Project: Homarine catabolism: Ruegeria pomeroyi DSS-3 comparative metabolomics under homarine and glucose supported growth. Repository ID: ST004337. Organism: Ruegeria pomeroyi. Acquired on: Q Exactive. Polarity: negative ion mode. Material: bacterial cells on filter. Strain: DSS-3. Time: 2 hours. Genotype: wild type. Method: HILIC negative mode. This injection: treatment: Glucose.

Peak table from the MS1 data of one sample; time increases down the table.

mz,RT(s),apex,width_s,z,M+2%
95.9830,324,6.2e4,20,-,-
272.8834,325,4.6e4,43,-,-
134.9721,325,4.5e4,45,-,-
164.0708,326,3.0e5,30,1,-
96.9836,326,1.3e5,126,-,-
157.0114,326,3.9e4,14,-,-
123.9010,326,3.6e4,15,-,-
195.9054,327,4.4e4,41,-,-
310.9022,328,1.4e5,39,-,-
117.9275,328,5.4e4,53,-,-
76.0109,329,5.0e4,35,-,-
133.0509,330,3.5e5,4,-,-
118.0399,330,3.1e5,4,-,-
134.0349,330,2.9e5,20,-,-
163.0617,330,2.6e5,8,-,-
147.0667,330,2.4e5,7,-,-
135.0666,330,2.4e5,5,-,-
122.0349,330,2.1e5,7,-,-
175.0618,330,1.5e5,5,-,-
119.0239,330,1.1e5,4,-,-
121.0396,330,1.0e5,7,-,-
200.0938,330,8.9e4,4,-,-
161.0460,330,8.2e4,7,-,-
216.0885,330,7.8e4,7,-,-
133.0397,330,7.0e4,10,-,-
152.0456,330,6.1e4,19,-,-
160.0620,330,5.8e4,11,-,-
156.9956,330,5.2e4,52,-,-
133.0590,330,5.2e4,7,-,-
228.0888,330,4.7e4,14,-,-
87.0188,330,3.8e4,17,-,-
205.1593,332,2.1e5,402,-,-
286.9121,332,4.0e4,7,-,-
474.2857,332,3.7e4,16,-,-
125.0345,333,1.1e5,18,-,-
185.0823,333,4.8e4,31,-,-
84.0272,333,4.7e4,10,-,-
110.0429,333,4.0e4,19,-,-
248.0801,334,6.6e4,8,-,-
79.9561,334,5.0e4,52,-,-
94.0286,334,4.3e4,17,-,-
214.0799,335,1.4e5,139,-,-
238.1276,335,5.5e4,127,-,-
156.9433,335,4.4e4,35,-,-
100.9449,336,1.7e5,173,-,-
85.9984,336,3.8e4,35,-,-
336.8985,337,4.4e4,78,-,-
203.0933,337,4.1e4,11,-,-
145.0510,337,3.3e5,20,-,-
107.0432,337,2.6e5,18,-,-
157.0511,337,1.7e5,16,-,-
93.0082,337,9.4e4,22,-,-
89.0133,337,5.9e4,6,-,-
107.0370,337,5.1e4,29,-,-
184.0621,337,4.1e4,13,-,-
105.0446,338,3.5e5,13,-,-
130.0400,338,3.2e5,12,-,-
171.0668,338,2.4e5,7,-,-
159.0668,338,2.0e5,16,-,-
189.0774,338,9.0e4,13,-,-
119.0603,338,7.8e4,24,-,-
156.0559,338,7.1e4,8,-,-
174.0777,338,6.8e4,14,-,-
134.0587,338,5.7e4,9,-,-
133.0397,338,5.6e4,6,-,-
210.0781,338,4.9e4,25,-,-
148.0619,338,4.0e4,10,-,-
92.0323,338,3.6e4,9,-,-
82.9597,339,3.8e4,9,-,-
96.0555,341,1.4e5,16,-,-
76.9868,341,9.9e4,7,-,-
84.0272,341,6.5e4,11,-,-
138.0298,341,6.3e4,8,-,-
104.0242,341,6.2e4,7,-,-
109.0508,341,5.0e4,11,-,-
94.0399,341,4.6e4,9,-,-
137.0458,341,4.2e4,9,-,-
140.0455,343,4.3e4,17,-,-
191.0933,343,3.9e4,14,-,-
92.0242,344,3.3e5,20,-,-
66.0085,344,1.4e5,11,-,-
161.0824,344,7.1e4,29,-,-
146.0350,344,6.8e4,18,-,-
98.0348,344,5.8e4,14,-,-
172.1211,344,5.5e4,24,-,-
164.0457,344,5.4e4,17,-,-
123.0189,344,4.7e4,37,-,-
123.0665,345,5.7e4,29,-,-
61.0040,345,3.7e4,13,-,-
95.9826,345,3.6e4,7,-,-
61.0169,348,1.2e5,8,-,-
128.0091,348,3.9e4,18,-,-
72.0079,348,3.8e4,11,-,-
61.0359,350,8.5e4,33,-,-
265.1575,350,3.8e4,11,-,-
286.9119,350,3.8e4,7,-,-
129.0596,351,4.9e4,24,-,-
135.0666,352,2.2e5,5,-,-
84.0191,352,1.2e5,7,-,-
126.0297,352,5.6e4,11,-,-
116.0342,352,3.9e4,20,-,-
139.0582,353,3.0e5,12,-,-
165.0773,353,6.1e4,18,-,-
117.0909,353,4.1e4,29,-,-
123.9009,353,3.8e4,15,-,-
226.8601,355,4.6e4,89,-,-
78.9656,356,1.2e5,206,-,-
61.0260,356,3.8e4,6,-,-
113.0345,357,6.7e4,18,-,-
210.0780,357,4.5e4,8,-,-
146.0238,357,3.5e4,52,-,-
66.0085,359,3.8e5,4,-,-
163.0617,359,3.5e5,5,-,-
148.0507,359,3.3e5,6,-,-
134.0349,359,3.2e5,12,-,-
124.0505,359,2.7e5,4,-,-
122.0348,359,2.7e5,6,-,-
135.0665,359,2.7e5,5,-,-
95.0238,359,2.4e5,5,-,-
175.0617,359,2.1e5,4,-,-
134.0713,359,1.9e5,4,-,-
108.0191,359,1.7e5,6,-,-
160.0619,359,1.5e5,6,-,-
202.0728,359,1.2e5,15,-,-
84.0191,359,1.1e5,6,-,-
94.0398,359,1.0e5,6,-,-
200.0937,359,9.0e4,12,-,-
174.0777,359,8.6e4,21,-,-
104.0242,359,8.1e4,11,-,-
127.0502,359,7.6e4,8,-,-
158.0463,359,6.8e4,7,-,-
225.0890,359,6.7e4,26,-,-
98.0347,359,6.6e4,6,-,-
94.0034,359,6.5e4,6,-,-
191.0568,359,6.5e4,14,-,-
152.0456,359,6.5e4,11,-,-
140.0455,359,6.2e4,13,-,-
164.0821,359,6.0e4,16,-,-
135.0554,359,5.7e4,30,-,-
115.0501,359,5.5e4,10,-,-
148.0619,359,5.4e4,9,-,-
110.0235,359,5.4e4,5,-,-
150.0299,359,5.4e4,16,-,-
85.0395,359,4.9e4,23,-,-
201.0774,359,4.6e4,8,-,-
146.0543,359,3.5e4,8,-,-
69.0082,361,9.1e4,16,-,-
115.0057,362,4.7e4,78,-,-
156.9432,362,3.5e4,19,-,-
120.0191,363,4.5e4,8,-,-
84.0272,363,4.4e4,77,-,-
258.9210,363,4.1e4,34,-,-
123.9009,364,4.1e4,39,-,-
76.9868,365,8.3e4,9,-,-
145.0510,365,3.9e5,6,-,-
82.0286,365,3.3e5,29,-,-
136.0506,365,3.1e5,12,-,-
65.9973,365,2.6e5,6,-,-
130.0400,365,2.6e5,17,-,-
131.0353,365,2.5e5,6,-,-
118.0399,365,2.4e5,6,-,-
123.0553,365,2.4e5,6,-,-
150.0664,365,2.4e5,12,-,-
159.0667,365,2.2e5,6,-,-
171.0667,365,2.0e5,12,-,-
147.0667,365,1.9e5,6,-,-
162.0664,365,1.5e5,11,-,-
108.0555,365,1.4e5,12,-,-
177.0774,365,1.2e5,14,-,-
96.0555,365,1.2e5,21,-,-
90.0085,365,1.1e5,4,-,-
137.0346,365,1.1e5,11,-,-
187.0618,365,7.8e4,13,-,-
160.0507,365,7.3e4,31,-,-
123.0665,365,6.8e4,26,-,-
135.0302,365,6.3e4,19,-,-
151.0615,365,5.9e4,28,-,-
158.0714,365,4.8e4,18,-,-
61.0256,365,4.1e4,5,-,-
116.0342,365,4.0e4,32,-,-
95.0681,367,5.3e4,28,-,-
139.0582,367,4.0e5,20,-,-
111.0188,370,2.8e5,30,-,-
173.0824,370,9.0e4,28,-,-
133.0590,370,4.9e4,21,-,-
126.0298,370,4.1e4,8,-,-
61.0359,372,1.0e5,4,-,-
411.0893,372,3.7e4,7,-,-
116.0243,373,7.6e4,12,-,-
191.0566,373,3.6e4,7,-,-
306.0579,374,1.1e5,31,-,-
214.0811,374,9.7e4,16,-,-
85.9984,375,3.5e4,31,-,-
243.0620,376,1.4e5,26,-,-
61.0261,376,4.1e4,26,-,-
96.9762,378,3.6e5,14,-,-
61.0165,378,1.1e5,19,-,-
184.0621,379,5.0e4,25,-,-
68.0130,380,3.3e5,6,-,-
92.0242,380,3.2e5,7,-,-
138.0663,380,1.6e5,6,-,-
66.0085,380,1.4e5,4,-,-
135.0301,380,4.4e4,5,-,-
61.0095,380,4.1e4,25,-,-
279.0391,380,3.5e4,10,-,-
158.0463,381,4.5e4,8,-,-
61.0269,381,4.2e4,6,-,-
157.0112,381,3.7e4,12,-,-
272.8832,382,4.6e4,29,-,-
135.9699,382,4.0e4,22,-,-
78.9177,383,4.9e4,41,-,-
122.9664,384,3.6e4,10,-,-
332.8838,386,4.7e4,9,-,-
164.0820,386,3.7e4,17,-,-
216.0886,388,5.2e4,9,-,-
339.2000,388,3.6e4,15,-,-
110.0348,392,2.3e5,9,-,-
66.0085,392,1.4e5,6,-,-
122.0348,392,1.3e5,18,-,-
69.0082,392,9.9e4,12,-,-
173.0460,392,6.7e4,12,-,-
135.0554,392,4.9e4,31,-,-
140.0455,392,4.6e4,17,-,-
151.0614,392,3.6e4,7,-,-
123.0665,393,4.2e4,21,-,-
474.2861,394,4.5e4,8,-,-
183.0669,395,4.0e4,19,-,-
72.9918,395,3.7e4,11,-,-
110.0429,395,3.7e4,38,-,-
96.9762,396,4.1e5,17,-,-
206.0464,396,3.9e4,35,-,-
85.9984,397,5.7e4,15,-,-
128.0091,397,5.6e4,48,-,-
61.0264,397,5.0e4,34,-,-
134.0462,397,4.4e4,13,-,-
119.0339,397,3.8e4,13,-,-
61.0099,397,3.8e4,7,-,-
123.9642,397,3.7e4,36,-,-
214.0805,398,1.1e5,24,-,-
195.9053,398,4.5e4,87,-,-
61.0048,398,4.4e4,9,-,-
115.0025,399,4.8e4,15,-,-
234.9322,400,5.9e4,39,-,-
84.0191,401,6.3e4,16,-,-
135.0302,401,5.2e4,31,-,-
134.9721,401,4.3e4,70,-,-
61.0167,402,1.4e5,10,-,-
135.9700,402,3.8e4,15,-,-
313.9311,403,1.0e5,56,-,-
61.0053,403,4.0e4,11,-,-
159.0766,404,1.4e5,34,-,-
370.8688,404,4.1e4,20,-,-
336.8988,405,4.3e4,46,-,-
325.1843,406,4.5e4,35,-,-
146.9650,407,3.8e4,16,-,-
144.9745,407,3.5e4,12,-,-
332.8840,408,3.9e4,23,-,-
71.0126,408,3.7e4,12,-,-
114.9345,408,3.6e4,17,-,-
129.0546,408,3.5e4,12,-,-
133.0509,409,3.3e5,4,-,-
135.0666,409,1.9e5,4,-,-
202.0728,409,7.9e4,8,-,-
133.0397,409,7.7e4,9,-,-
119.0240,409,7.5e4,4,-,-
160.0618,409,7.1e4,11,-,-
160.0507,409,5.7e4,17,-,-
200.0936,409,5.3e4,25,-,-
164.0820,409,4.5e4,9,-,-
89.0133,409,4.5e4,8,-,-
104.0242,410,3.8e4,10,-,-
214.0804,411,1.1e5,38,-,-
61.0042,411,5.1e4,9,-,-
96.9762,413,3.4e5,4,-,-
210.0782,413,4.6e4,8,-,-
146.0238,413,4.0e4,5,-,-
286.9121,415,3.8e4,15,-,-
294.1796,416,3.5e4,10,-,-
76.9868,417,5.7e4,10,-,-
311.9017,417,4.4e4,43,-,-
96.9762,418,3.2e5,5,-,-
119.0338,418,4.0e4,24,-,-
93.0082,418,8.2e4,7,-,-
94.0286,418,3.8e4,35,-,-
165.0185,419,1.0e5,66,-,-
61.0165,419,9.8e4,13,-,-
228.0696,419,4.2e4,11,-,-
213.0736,420,1.1e5,10,-,-
183.0669,420,4.5e4,29,-,-
96.9762,421,3.5e5,17,-,-
123.9009,421,5.3e4,33,-,-
146.9650,421,3.8e4,20,-,-
89.0133,423,4.2e4,14,-,-
215.1283,423,3.8e4,18,-,-
66.0085,425,1.2e5,7,-,-
149.0460,425,7.9e4,20,-,-
165.0773,425,5.9e4,44,-,-
92.0323,425,4.0e4,8,-,-
150.0299,425,3.6e4,22,-,-
98.0348,425,3.6e4,18,-,-
198.0779,426,9.8e4,22,-,-
200.0936,426,5.6e4,8,-,-
216.0887,426,5.2e4,26,-,-
139.0503,426,3.9e4,8,-,-
76.0109,427,4.5e4,42,-,-
218.9631,427,4.1e4,35,-,-
95.9828,428,4.1e4,9,-,-
130.0862,429,1.7e5,17,-,-
135.9700,429,3.6e4,24,-,-
72.9919,431,4.2e4,22,-,-
122.9665,431,3.9e4,17,-,-
100.0028,431,3.9e4,6,-,-
94.0035,431,3.6e4,7,-,-
140.9851,433,1.3e5,30,-,-
256.0860,433,8.0e4,19,-,-
80.9639,434,2.6e5,8,-,-
84.9895,434,5.2e4,24,-,-
90.0085,435,8.2e4,7,-,-
201.0772,435,3.7e4,14,-,-
159.0289,436,1.5e5,17,-,-
214.0816,436,1.1e5,7,-,-
95.9829,436,9.8e4,11,-,-
155.0089,436,7.0e4,19,-,-
300.9634,436,6.2e4,14,-,-
140.0343,436,5.8e4,20,-,-
79.9561,436,4.6e4,38,-,-
125.9936,436,3.9e4,16,-,-
133.0396,436,3.9e4,15,-,-
157.0510,437,1.9e5,7,-,-
108.0555,437,1.0e5,21,-,-
93.0082,437,9.7e4,6,-,-
128.9928,437,8.2e4,13,-,-
164.0457,437,6.8e4,6,-,-
200.0937,437,6.3e4,6,-,-
119.0603,437,5.5e4,38,-,-
150.0163,437,5.4e4,7,-,-
185.0824,437,5.2e4,23,-,-
146.0350,437,5.0e4,17,-,-
89.0133,437,4.8e4,8,-,-
174.0775,437,4.6e4,9,-,-
98.0347,437,4.3e4,16,-,-
225.0890,437,4.1e4,11,-,-
184.0621,437,3.8e4,15,-,-
110.0429,437,3.8e4,6,-,-
84.0191,438,4.9e4,16,-,-
164.0821,438,4.6e4,14,-,-
378.9407,438,4.6e4,15,-,-
302.0005,439,1.1e5,15,-,-
124.9903,440,1.7e5,14,-,-
136.0394,440,1.2e5,10,-,-
129.0012,440,3.8e4,8,-,-
144.0292,440,3.6e4,14,-,-
61.0027,441,8.7e4,7,-,-
206.0464,441,4.3e4,27,-,-
164.0345,442,6.5e4,39,-,-
123.9009,442,5.6e4,27,-,-
325.0278,444,6.0e4,14,-,-
76.9868,444,4.9e4,26,-,-
108.0385,444,4.8e4,41,-,-
133.0590,444,3.8e4,19,-,-
146.0238,444,3.5e4,35,-,-
85.0395,444,3.5e4,22,-,-
336.8987,445,3.9e4,29,-,-
61.0061,445,3.7e4,6,-,-
61.0270,446,4.4e4,9,-,-
115.0326,447,9.1e4,13,-,-
61.0260,447,4.4e4,18,-,-
151.0617,448,3.0e5,16,-,-
332.8842,449,4.4e4,8,-,-
131.0833,450,2.2e5,15,-,-
194.9053,451,2.3e5,98,-,-
234.9213,451,5.0e4,23,-,-
137.9856,451,4.0e4,20,-,-
119.0603,451,3.9e4,15,-,-
310.9020,452,1.9e5,22,-,-
235.9533,452,1.4e5,74,-,-
162.0777,452,6.8e4,29,-,-
242.1038,452,4.5e4,7,-,-
174.9539,453,2.2e5,28,-,-
292.8915,453,1.9e5,17,-,-
194.9393,453,1.9e5,92,-,-
61.0166,453,1.5e5,17,-,-
102.0548,453,1.2e5,87,-,-
170.9961,453,1.0e5,27,-,-
95.9749,453,9.7e4,23,-,-
292.1039,453,4.1e4,22,-,-
87.0188,453,4.0e4,20,-,-
226.8539,453,3.5e4,24,-,-
100.9844,454,1.2e5,79,-,-
61.0169,454,1.2e5,17,-,-
208.9341,454,6.3e4,18,-,-
119.0159,454,3.9e4,15,-,-
173.9567,455,3.3e5,26,1,-
233.9239,455,8.6e4,19,-,-
311.1687,455,3.6e4,15,-,-
272.8833,456,5.2e4,26,-,-
133.0590,456,4.4e4,8,-,-
155.9460,457,1.2e5,24,-,-
156.9432,457,7.5e4,22,-,-
72.0079,457,5.6e4,59,-,-
